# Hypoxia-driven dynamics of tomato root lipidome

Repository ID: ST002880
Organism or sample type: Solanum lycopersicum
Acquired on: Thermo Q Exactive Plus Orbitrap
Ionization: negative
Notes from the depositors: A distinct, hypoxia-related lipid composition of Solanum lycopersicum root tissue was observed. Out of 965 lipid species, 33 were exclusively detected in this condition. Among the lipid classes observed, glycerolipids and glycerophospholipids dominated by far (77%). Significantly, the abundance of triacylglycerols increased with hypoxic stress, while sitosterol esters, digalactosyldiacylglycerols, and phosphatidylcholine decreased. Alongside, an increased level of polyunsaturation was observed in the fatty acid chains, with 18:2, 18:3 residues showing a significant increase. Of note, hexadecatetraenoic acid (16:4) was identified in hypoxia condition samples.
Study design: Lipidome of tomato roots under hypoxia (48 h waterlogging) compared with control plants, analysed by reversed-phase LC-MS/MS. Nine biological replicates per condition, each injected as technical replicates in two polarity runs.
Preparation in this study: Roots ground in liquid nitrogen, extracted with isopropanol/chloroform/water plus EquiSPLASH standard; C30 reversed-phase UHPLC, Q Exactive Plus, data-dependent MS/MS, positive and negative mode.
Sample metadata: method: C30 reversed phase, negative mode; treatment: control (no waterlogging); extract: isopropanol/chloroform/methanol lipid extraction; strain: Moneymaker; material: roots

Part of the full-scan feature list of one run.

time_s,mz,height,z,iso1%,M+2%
615,652.456,2.3e5,1,32,10
615,793.511,1.3e5,1,45,21
615,115.879,1.1e5,-,-,-
615,144.866,8.1e4,-,-,-
615,158.910,7.8e4,-,-,-
616,841.513,1.8e5,1,49,14
616,957.579,1.6e5,1,61,22
616,564.403,7.1e4,1,32,-
616,113.925,6.5e5,-,-,-
616,147.920,9.8e4,-,-,-
616,696.461,7.5e4,1,53,-
617,717.472,1.9e5,1,46,13
617,113.023,1.7e5,-,-,-
617,121.028,1.4e5,-,-,-
618,684.461,2.1e5,1,47,9
618,776.553,1.8e5,1,51,11
619,819.502,1.3e5,1,39,-
619,103.039,1.2e5,-,-,-
619,116.919,6.7e5,-,-,-
620,526.447,8.3e4,1,46,-
621,146.922,1.2e5,-,-,-
623,158.990,6.9e4,-,-,-
623,878.216,6.7e4,-,-,-
625,116.920,5.2e5,-,-,-
626,112.945,7.2e4,-,-,-
627,887.514,3.5e5,1,55,19
627,933.504,1.1e5,1,68,31
627,112.980,6.9e4,-,-,-
627,112.981,6.7e4,-,-,-
628,112.980,7.0e4,-,-,-
629,841.513,1.4e5,1,48,20
629,112.980,7.5e4,-,-,-
630,113.023,1.1e5,-,-,-
631,787.533,2.8e5,1,28,-
632,786.529,6.0e5,-,-,-
637,142.928,2.3e5,-,-,-
637,836.517,8.0e4,1,44,19
637,112.980,7.6e4,-,-,-
638,983.595,4.7e5,1,56,22
638,933.504,3.7e5,1,68,25
638,877.216,1.8e5,1,76,64
640,113.925,3.9e5,-,-,-
641,113.023,1.6e5,-,-,-
641,789.515,9.5e4,1,38,-
641,114.933,2.1e5,-,-,-
641,112.980,1.1e5,-,-,-
641,739.456,8.7e4,1,47,-
642,117.935,5.6e5,-,-,-
642,142.928,3.3e5,-,-,-
642,231.931,2.0e5,-,-,-
642,131.914,1.6e5,-,-,-
642,226.978,1.3e5,-,-,-
642,112.945,1.2e5,-,-,-
642,121.028,1.2e5,-,-,-
642,259.901,9.4e4,-,-,-
642,303.898,8.7e4,1,26,-
642,199.850,7.0e4,-,-,-
642,112.987,6.7e4,-,-,-
643,212.910,5.8e5,-,-,-
643,113.925,4.0e5,-,-,-
643,117.918,2.5e5,-,-,-
643,112.980,1.2e5,-,-,-
643,100.924,2.0e5,-,-,-
643,812.545,1.8e5,-,-,-
645,808.513,4.7e5,1,49,15
645,756.482,2.9e5,1,43,13
645,782.498,7.7e4,1,54,-
646,113.023,1.1e5,-,-,-
647,117.935,4.2e5,-,-,-
647,134.893,3.2e5,-,-,-
648,765.516,7.5e4,-,-,-
649,113.925,3.5e5,-,-,-
649,117.918,2.1e5,-,-,-
650,819.502,1.6e5,1,43,-
650,600.467,7.1e4,1,42,-
651,100.924,1.8e5,-,-,-
651,130.928,1.3e5,-,-,-
652,112.946,8.2e4,-,-,-
653,114.933,1.9e5,-,-,-
653,813.548,8.9e4,-,-,-
654,117.935,4.8e5,-,-,-
654,791.531,1.3e5,1,62,16
654,710.476,1.1e5,-,-,-
654,149.936,4.4e5,-,-,-
654,113.925,3.8e5,-,-,-
654,369.337,2.5e5,1,19,-
656,134.893,2.8e5,-,-,-
656,699.480,1.6e5,1,27,-
657,836.417,9.2e4,1,70,26
657,100.924,1.5e5,-,-,-
657,885.422,8.0e4,-,-,-
658,698.477,4.0e5,-,-,-
660,130.928,1.3e5,-,-,-
662,774.529,3.5e5,-,-,-
662,113.023,1.1e5,-,-,-
662,158.967,1.1e5,-,-,-
663,159.039,8.6e4,-,-,-
663,732.490,8.4e4,-,-,-
663,112.980,7.5e4,-,-,-
663,769.502,2.9e5,1,44,-
663,117.918,2.9e5,-,-,-
664,117.935,4.9e5,-,-,-
664,843.412,1.5e5,1,52,19
664,115.915,6.8e4,-,-,-
665,829.512,7.0e4,1,64,-
666,136.890,1.0e5,-,-,-
666,113.925,5.1e5,-,-,-
666,766.502,2.1e5,1,49,13
666,101.940,7.4e4,-,-,-
667,134.893,3.0e5,-,-,-
667,740.487,8.6e4,1,57,-
667,112.980,8.0e4,-,-,-
669,838.560,5.1e5,1,49,13
669,142.928,4.3e5,-,-,-
669,114.933,2.9e5,-,-,-
669,158.968,1.3e5,-,-,-
669,121.028,1.3e5,-,-,-
669,115.915,9.2e4,-,-,-
671,113.925,5.9e5,-,-,-
671,117.918,3.4e5,-,-,-
671,134.921,1.1e5,-,-,-
672,130.928,2.2e5,-,-,-
673,146.922,1.3e5,1,15,-
673,815.460,8.4e4,1,35,-
673,812.462,7.8e4,1,58,34
674,775.532,4.5e5,1,42,12
674,858.467,2.1e5,1,62,38
674,870.525,2.0e5,1,56,-
674,748.514,1.9e5,1,50,-
674,158.911,9.9e4,-,-,-
676,160.978,2.1e5,-,-,-
676,158.909,1.1e5,-,-,-
677,586.469,8.1e4,1,35,-
678,113.925,6.3e5,-,-,-
678,134.893,3.2e5,-,-,-
678,159.039,1.2e5,-,-,-
678,102.930,9.3e4,-,-,-
678,114.933,3.7e5,-,-,-
678,118.925,2.2e5,-,-,-
678,160.917,2.2e5,-,-,-
678,118.935,1.1e5,-,-,-
679,686.477,6.5e5,1,45,11
679,142.928,5.7e5,-,-,-
679,133.922,5.4e5,1,10,-
679,113.987,4.1e5,-,-,-
679,101.932,4.0e5,-,-,-
679,131.914,2.4e5,-,-,-
679,731.487,1.6e5,-,-,-
679,112.980,1.3e5,-,-,-
679,173.925,1.2e5,-,-,-
679,101.940,1.1e5,-,-,-
679,700.446,6.8e4,1,46,-
680,724.492,2.7e5,1,46,12
680,113.023,1.5e5,-,-,-
680,146.926,1.4e5,-,-,-
680,158.990,9.5e4,-,-,-
680,144.916,6.7e4,-,-,-
681,130.928,2.4e5,-,-,-
682,118.923,4.2e5,-,-,-
682,817.514,2.9e5,1,41,-
682,795.528,1.2e5,-,-,-
682,705.471,9.7e4,1,41,-
682,115.880,9.2e4,-,-,-
682,728.478,8.4e4,1,69,-
682,144.928,8.3e4,-,-,-
682,274.896,7.5e4,-,-,-
682,198.864,7.0e4,-,-,-
682,144.867,6.7e4,-,-,-
684,200.858,5.1e5,-,-,-
684,210.916,7.6e4,-,-,-
684,145.930,3.4e5,-,-,-
684,303.898,3.1e5,1,23,-
684,259.901,3.1e5,-,-,-
684,199.850,2.4e5,-,-,-
684,134.921,1.5e5,-,-,-
684,112.945,1.4e5,-,-,-
684,256.906,1.4e5,-,-,-
684,112.980,1.4e5,-,-,-
684,201.858,1.2e5,-,-,-
684,190.920,1.0e5,-,-,-
684,115.916,9.3e4,-,-,-
684,417.876,9.1e4,1,44,-
684,160.934,8.9e4,-,-,-
684,115.878,8.9e4,-,-,-
684,260.899,8.2e4,-,-,-
685,113.987,4.7e5,-,-,-
685,226.978,3.9e5,1,5,-
685,134.893,3.0e5,-,-,-
685,750.507,2.2e5,1,46,21
685,112.988,1.4e5,-,-,-
685,213.910,1.4e5,-,-,-
685,257.908,9.3e4,-,-,-
685,112.987,8.7e4,-,-,-
686,770.498,1.7e5,1,48,19
686,101.923,1.0e5,-,-,-
686,114.988,9.0e4,-,-,-
686,113.023,1.9e5,-,-,-
686,796.512,1.5e5,1,65,-
688,112.946,1.2e5,-,-,-
689,116.919,5.9e5,-,-,-
690,146.922,1.1e5,-,-,-
691,113.023,8.7e4,-,-,-
692,693.475,6.7e4,1,44,-
693,116.920,4.7e5,-,-,-
693,743.487,8.6e4,1,48,-
694,705.471,9.6e4,1,42,-
695,149.936,3.5e5,-,-,-
695,146.922,1.3e5,-,-,-
701,789.548,5.0e5,1,26,5
701,146.922,9.9e4,-,-,-
702,803.554,1.4e5,1,20,-
704,802.551,6.0e5,-,-,-
706,116.919,5.5e5,-,-,-
706,935.519,1.3e5,1,52,17
706,889.530,7.3e4,-,-,-
707,985.610,4.0e5,1,56,21
707,742.548,4.0e5,1,48,15
707,791.529,7.4e4,1,40,-
708,856.525,1.0e5,1,60,20
709,959.595,5.5e5,1,57,18
709,953.232,7.2e4,1,54,26
710,719.487,2.1e5,1,42,-
710,578.419,8.1e4,1,35,-
711,117.918,1.8e5,-,-,-
711,112.980,9.3e4,-,-,-
712,117.935,4.1e5,-,-,-
712,112.945,7.9e4,-,-,-
712,113.023,1.2e5,-,-,-
712,715.456,1.0e5,-,-,-
713,669.450,6.3e5,-,-,-
713,696.469,5.3e5,1,24,6
713,113.925,2.9e5,-,-,-
713,741.471,1.4e5,-,-,-
713,114.988,7.7e4,-,-,-
713,784.513,2.9e5,1,42,15
714,142.928,2.2e5,-,-,-
714,112.980,1.1e5,-,-,-
714,113.024,9.9e4,-,-,-
714,149.936,4.0e5,-,-,-
714,112.980,1.0e5,-,-,-
715,886.535,6.2e5,1,62,21
715,113.987,3.5e5,-,-,-
715,113.925,3.4e5,-,-,-
715,133.922,2.6e5,-,-,-
715,670.454,2.6e5,1,25,7
715,258.901,2.2e5,-,-,-
715,840.545,1.5e5,-,-,-
715,146.922,1.3e5,-,-,-
715,726.550,1.2e5,1,46,-
715,112.946,1.0e5,-,-,-
715,859.534,2.0e5,1,48,-
715,117.918,1.9e5,-,-,-
715,814.561,1.3e5,1,44,16
716,767.531,1.8e5,1,49,15
717,758.498,6.0e5,1,44,14
717,117.935,3.9e5,-,-,-
717,112.946,8.1e4,-,-,-
717,841.549,7.1e4,1,30,-
718,114.933,1.8e5,-,-,-
719,117.935,4.4e5,-,-,-
719,113.023,1.1e5,-,-,-
723,738.578,7.7e4,-,-,-
723,951.234,1.5e5,1,88,73
726,116.920,5.0e5,-,-,-
726,117.918,1.3e5,-,-,-
727,134.893,6.0e5,-,-,-
727,136.890,1.9e5,-,-,-
727,200.858,8.5e4,-,-,-
728,838.433,1.3e5,1,46,-
731,134.894,3.5e5,-,-,-
731,561.523,6.9e4,1,40,-
734,831.530,7.9e4,-,-,-
734,113.925,2.1e5,-,-,-
734,760.557,6.9e4,1,60,-
735,156.980,4.0e5,-,-,-
736,845.428,3.3e5,1,56,19
736,598.505,2.9e5,1,42,11
736,782.638,4.9e5,1,46,13
736,742.502,2.6e5,1,46,17
736,134.893,2.3e5,-,-,-
737,113.925,2.7e5,-,-,-
739,666.493,7.5e4,-,-,-
740,405.337,5.4e5,1,28,4
740,117.935,3.9e5,-,-,-
740,113.987,3.2e5,-,-,-
740,112.945,1.1e5,-,-,-
740,595.422,8.9e4,1,40,-
740,753.542,4.3e5,1,42,11
740,117.918,1.8e5,-,-,-
741,664.477,1.5e5,1,43,-
741,112.980,1.1e5,-,-,-
743,710.466,1.6e5,1,53,-
743,596.489,1.5e5,1,42,-
744,113.987,3.1e5,-,-,-
744,112.980,9.1e4,-,-,-
745,835.558,1.0e5,1,52,18
745,849.540,5.4e5,-,-,-
746,231.931,1.9e5,-,-,-
746,850.543,1.3e5,1,20,-
750,113.925,3.4e5,-,-,-
750,973.610,3.2e5,1,49,18
750,113.024,1.3e5,-,-,-
750,707.487,1.3e5,-,-,-
751,859.534,2.5e5,1,52,11
752,112.945,1.3e5,-,-,-
752,121.028,1.2e5,-,-,-
752,102.930,7.1e4,-,-,-
753,103.039,1.1e5,-,-,-
753,149.936,4.5e5,-,-,-
753,776.545,2.0e5,1,56,14
753,131.914,1.6e5,-,-,-
753,158.989,9.8e4,-,-,-
753,115.959,6.8e4,-,-,-
754,113.925,4.4e5,-,-,-
754,100.924,2.0e5,1,10,-
754,131.034,8.7e4,-,-,-
754,798.528,7.3e4,1,45,-
754,158.967,7.1e4,-,-,-
755,303.898,1.4e5,-,-,-
757,113.987,5.0e5,-,-,-
757,142.928,3.7e5,-,-,-
757,113.023,1.8e5,-,-,-
757,131.914,1.6e5,-,-,-
757,112.981,1.4e5,-,-,-
757,113.925,4.8e5,-,-,-
757,226.978,2.9e5,1,8,-
757,114.933,2.7e5,-,-,-
757,160.917,2.0e5,-,-,-
757,112.987,1.3e5,-,-,-
757,194.081,8.4e4,1,17,-
757,781.547,7.3e4,1,58,-
758,189.920,5.6e5,-,-,-
758,200.858,2.9e5,-,-,-
758,101.932,2.8e5,-,-,-
758,259.901,2.0e5,-,-,-
758,683.466,2.0e5,1,47,15
758,114.988,1.2e5,-,-,-
758,786.574,1.1e5,1,45,14
758,115.924,7.8e4,-,-,-
759,117.927,5.8e5,1,8,-
759,160.973,3.9e5,1,4,-
759,121.028,1.7e5,-,-,-
759,764.523,1.6e5,1,48,21
759,201.858,7.5e4,-,-,-
760,156.980,6.6e5,-,-,-
760,100.924,2.4e5,-,-,-
760,112.980,1.4e5,-,-,-
760,739.540,1.2e5,-,-,-
760,199.850,9.9e4,-,-,-
760,158.910,7.1e4,-,-,-
761,772.513,3.8e5,1,47,13
761,134.893,3.3e5,-,-,-
761,213.910,9.7e4,-,-,-
761,133.922,3.9e5,-,-,-
761,117.918,3.0e5,-,-,-
761,145.930,2.3e5,-,-,-
761,131.914,1.7e5,1,13,-
761,130.928,1.6e5,-,-,-
761,256.906,1.1e5,-,-,-
761,146.926,8.8e4,-,-,-
761,754.529,6.8e4,1,24,-
762,159.978,4.1e5,-,-,-
762,134.921,1.0e5,-,-,-
762,158.968,8.7e4,-,-,-
763,793.514,2.3e5,1,54,16
763,112.946,1.4e5,-,-,-
763,112.981,1.2e5,-,-,-
763,101.940,7.9e4,-,-,-
763,752.524,5.6e5,1,46,-
763,784.514,1.9e5,1,50,-
763,159.040,7.3e4,-,-,-
763,115.960,6.7e4,-,-,-
764,113.023,1.7e5,-,-,-
764,173.925,7.7e4,-,-,-
766,113.022,1.0e5,-,-,-
766,764.546,1.7e5,1,47,13
768,112.981,8.3e4,-,-,-
768,116.920,3.1e5,-,-,-
769,117.935,2.2e5,-,-,-
769,802.639,6.9e4,-,-,-
770,116.920,3.0e5,-,-,-
772,951.490,6.7e4,1,65,-
773,116.920,2.7e5,-,-,-
775,145.922,1.8e5,-,-,-
782,149.936,3.2e5,-,-,-
783,689.495,1.2e5,-,-,-
783,767.531,1.1e5,1,39,11
783,891.544,8.5e4,1,46,-
784,100.932,6.5e5,-,-,-
784,688.492,3.9e5,-,-,-
784,117.935,2.2e5,-,-,-
785,797.542,1.5e5,1,43,16
785,642.520,9.3e4,-,-,-
787,116.920,4.2e5,-,-,-
787,146.922,1.2e5,-,-,-
787,112.945,9.6e4,-,-,-
788,149.936,4.0e5,-,-,-
788,113.925,2.1e5,-,-,-
788,117.918,1.2e5,-,-,-
790,113.987,3.6e5,-,-,-
